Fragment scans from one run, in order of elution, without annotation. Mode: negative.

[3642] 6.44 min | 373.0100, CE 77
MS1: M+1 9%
59.0139|81
127.0014|100
141.0171|77
209.0046|2

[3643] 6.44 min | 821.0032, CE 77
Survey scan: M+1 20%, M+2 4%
141.0170|51
246.9813|100
270.9426|7
328.9845|92
352.9450|10
410.9871|38
434.9488|5
516.9519|4
598.9554|7
680.9579|4

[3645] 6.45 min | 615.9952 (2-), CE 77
141.0170|92
188.9393|12
246.9813|21
270.9425|71
328.9846|15
352.9449|100
434.9481|69
516.9514|54
598.9546|46
680.9579|9

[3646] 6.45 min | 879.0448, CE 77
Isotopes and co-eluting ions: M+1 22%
141.0170|100
223.0200|18
305.0232|21
387.0258|5

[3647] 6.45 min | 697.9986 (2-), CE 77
188.9394|6
246.9812|20
270.9424|44
328.9844|11
352.9448|100
434.9480|56
516.9512|40
598.9545|58
599.9589|6
680.9573|28

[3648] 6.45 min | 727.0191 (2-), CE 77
223.0201|11
246.9812|100
247.9848|5
305.0230|6
328.9844|78
410.9868|79
411.9904|6
492.9901|24
574.9931|15
656.9969|7

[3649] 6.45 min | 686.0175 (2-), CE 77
223.0199|8
246.9812|100
247.9842|5
276.0076|4
328.9843|77
358.0099|6
410.9868|72
411.9903|6
492.9902|22
574.9929|12

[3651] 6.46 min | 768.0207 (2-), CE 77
223.0201|13
246.9812|100
247.9848|4
305.0232|11
328.9843|84
410.9868|80
411.9909|7
492.9903|29
574.9933|23
656.9964|10

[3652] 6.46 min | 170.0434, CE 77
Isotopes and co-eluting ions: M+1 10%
59.0139|6
88.0404|100
89.0245|4

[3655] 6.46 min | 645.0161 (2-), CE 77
141.0171|100
246.9813|93
328.9845|68
329.9883|6
352.9440|8
410.9872|54
492.9903|15
516.9527|7
574.9962|8
598.9571|6

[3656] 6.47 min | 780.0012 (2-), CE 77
246.9813|29
247.9846|9
270.9425|33
328.9845|16
352.9449|100
434.9482|60
516.9515|27
598.9548|55
680.9577|46
762.9611|18

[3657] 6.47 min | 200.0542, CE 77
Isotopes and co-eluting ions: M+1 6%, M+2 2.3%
72.0092|28
74.0248|12
118.0511|100

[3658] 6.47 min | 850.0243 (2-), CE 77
223.0200|15
246.9813|100
305.0231|13
328.9844|81
329.9881|5
410.9868|69
492.9903|29
574.9933|26
656.9958|15
738.9990|5

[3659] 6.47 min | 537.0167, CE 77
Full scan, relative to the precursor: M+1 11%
59.0139|42
127.0014|75
141.0170|100
209.0043|8
223.0202|6
291.0076|2

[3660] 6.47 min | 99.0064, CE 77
59.0139|100

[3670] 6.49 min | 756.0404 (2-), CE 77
226.2305|51
246.9814|50
328.9847|66
400.8678|81
410.9874|47
421.4019|48
482.8715|100
1044.4277|56
1081.9541|55
1218.1505|51

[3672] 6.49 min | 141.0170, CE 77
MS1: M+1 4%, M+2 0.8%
59.0139|100

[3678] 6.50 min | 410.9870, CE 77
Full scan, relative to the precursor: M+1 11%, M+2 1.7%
59.0139|71
141.0171|75
164.9782|6
182.9888|3
246.9814|100

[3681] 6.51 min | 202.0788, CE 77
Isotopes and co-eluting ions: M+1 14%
61.9884|100
72.0091|4
118.0510|12
159.0027|2

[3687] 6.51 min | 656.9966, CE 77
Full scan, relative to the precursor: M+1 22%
118.0510|4
141.0170|53
164.9784|5
246.9812|100
270.9420|2
328.9844|67
410.9874|3

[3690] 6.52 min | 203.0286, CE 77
61.9884|100
72.0092|3
118.0511|13
159.0024|2
203.0287|2

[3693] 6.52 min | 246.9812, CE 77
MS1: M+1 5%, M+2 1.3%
59.0138|100
141.0170|38
164.9781|3

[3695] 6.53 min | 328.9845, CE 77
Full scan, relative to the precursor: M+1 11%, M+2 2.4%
59.0138|100
141.0170|81
164.9784|6
182.9886|3
246.9812|33

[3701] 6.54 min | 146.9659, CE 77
45.9935|3
61.9884|100

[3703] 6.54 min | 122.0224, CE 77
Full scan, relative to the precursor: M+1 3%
40.0193|100
94.0300|17
122.0249|24

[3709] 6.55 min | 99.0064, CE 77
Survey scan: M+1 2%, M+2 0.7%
59.0139|100

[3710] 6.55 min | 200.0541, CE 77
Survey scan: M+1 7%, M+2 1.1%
59.0139|2
72.0091|29
74.0248|12
118.0510|100

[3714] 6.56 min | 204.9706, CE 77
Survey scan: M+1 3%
59.0139|100
99.0065|11
204.9706|2

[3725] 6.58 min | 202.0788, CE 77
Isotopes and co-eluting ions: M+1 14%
45.9935|2
59.0139|3
61.9884|100
72.0092|3
101.9811|2
118.0510|14
159.0024|2

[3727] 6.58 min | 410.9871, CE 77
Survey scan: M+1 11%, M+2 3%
59.0139|68
141.0170|75
164.9783|6
182.9887|2
246.9814|100
328.9851|3

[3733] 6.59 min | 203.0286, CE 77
45.9935|2
61.9884|100
72.0091|3
101.9809|2
118.0510|11
159.0024|2

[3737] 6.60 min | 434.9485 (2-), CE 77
141.0173|2
188.9393|92
206.9500|7
270.9424|100
271.0317|3
352.9454|18

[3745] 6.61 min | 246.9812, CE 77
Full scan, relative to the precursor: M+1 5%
59.0138|100
141.0170|42
164.9784|3

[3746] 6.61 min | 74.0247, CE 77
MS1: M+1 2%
74.0247|100

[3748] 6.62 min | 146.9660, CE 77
45.9935|3
61.9884|100

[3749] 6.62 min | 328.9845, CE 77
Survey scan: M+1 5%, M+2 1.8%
59.0139|100
141.0170|80
164.9780|7
246.9813|34

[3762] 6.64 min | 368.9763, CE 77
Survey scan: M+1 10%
59.0138|71
59.9854|4
61.9884|4
99.0063|6
141.0170|15
188.9393|11
204.9706|100
246.9814|8
270.9432|2
286.9747|6

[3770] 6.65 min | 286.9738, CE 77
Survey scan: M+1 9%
59.0138|100
59.9853|3
99.0064|11
141.0170|7
188.9393|7
204.9138|2
204.9705|51
232.9250|2

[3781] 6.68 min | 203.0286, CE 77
45.9935|2
61.9884|100
72.0092|3
74.0248|2
118.0511|13
159.0023|2

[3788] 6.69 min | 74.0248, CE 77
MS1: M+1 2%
74.0248|100

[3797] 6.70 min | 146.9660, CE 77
45.9935|3
61.9884|100
103.0285|2

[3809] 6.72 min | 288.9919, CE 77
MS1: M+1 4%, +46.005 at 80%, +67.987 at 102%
59.0138|4
61.9884|5
63.9052|3
86.9700|3
166.9963|35
190.1628|3
206.9887|100
244.9439|4
270.9817|12
278.9314|3

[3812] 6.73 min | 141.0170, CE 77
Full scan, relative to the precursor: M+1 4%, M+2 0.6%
59.0139|100

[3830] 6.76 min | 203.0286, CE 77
45.9934|2
59.0139|4
61.9883|100
72.0091|4
99.0452|2
118.0511|13
159.0023|3

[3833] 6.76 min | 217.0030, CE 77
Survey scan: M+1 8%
59.0139|100
90.9716|2
132.9824|2
174.9925|30
217.0032|19

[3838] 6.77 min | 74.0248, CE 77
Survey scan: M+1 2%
74.0248|100

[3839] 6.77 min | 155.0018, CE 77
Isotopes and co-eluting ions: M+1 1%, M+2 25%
59.0139|100
71.0667|3
76.9702|10
118.8651|3

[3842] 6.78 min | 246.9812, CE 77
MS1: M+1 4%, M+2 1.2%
59.0139|100
59.9103|3
141.0170|34
164.9785|4
189.8864|3
233.0766|4

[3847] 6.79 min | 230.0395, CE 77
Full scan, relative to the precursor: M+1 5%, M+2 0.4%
61.9884|100
127.0514|4
145.0620|22

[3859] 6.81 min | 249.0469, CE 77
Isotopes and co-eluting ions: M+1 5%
127.0513|2
150.0173|9
167.0438|100

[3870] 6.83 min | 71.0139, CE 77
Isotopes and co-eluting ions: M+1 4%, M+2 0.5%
71.0139|100
71.0503|1

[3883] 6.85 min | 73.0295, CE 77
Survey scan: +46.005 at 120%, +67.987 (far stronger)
44.9982|3
73.0295|100

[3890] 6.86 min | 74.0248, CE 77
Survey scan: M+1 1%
74.0248|100

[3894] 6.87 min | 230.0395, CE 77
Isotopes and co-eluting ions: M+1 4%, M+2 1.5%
61.9884|100
127.0514|4
128.0354|2
145.0619|25

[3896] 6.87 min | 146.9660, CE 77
45.9934|3
61.9884|100

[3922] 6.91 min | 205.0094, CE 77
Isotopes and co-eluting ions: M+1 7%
57.0347|3
59.0139|27
97.0271|100
141.0169|7
205.0100|2

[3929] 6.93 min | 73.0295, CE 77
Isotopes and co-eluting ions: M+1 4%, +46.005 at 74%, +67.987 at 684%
44.9982|2
73.0295|100

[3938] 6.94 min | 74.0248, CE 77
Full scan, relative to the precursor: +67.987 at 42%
74.0248|100

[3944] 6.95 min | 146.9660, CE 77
45.9935|3
61.9884|100

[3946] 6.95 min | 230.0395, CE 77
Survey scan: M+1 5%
61.9883|100
127.0516|3
145.0620|21
230.0401|2

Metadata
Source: Mus musculus
Instrument: Thermo orbitrap exploris 240
Study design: Differentiated mouse brown adipocytes, control (empty vector) and MBC knockout, were traced with 13C-labelled branched-chain amino acids (Leu, Ile, Val) to follow carbon flux. Cells were collected at 2, 6 and 24 h after switching to the tracer medium, with unlabeled control cells.
Material: differentiated brown adipocytes
Treatment: unlabeled BCAA
Genotype: control (empty vector)
Run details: chromatography: HILIC; ACQUITY UPLC BEH Amide (100 × 2.1mm, 1.7um)
Study: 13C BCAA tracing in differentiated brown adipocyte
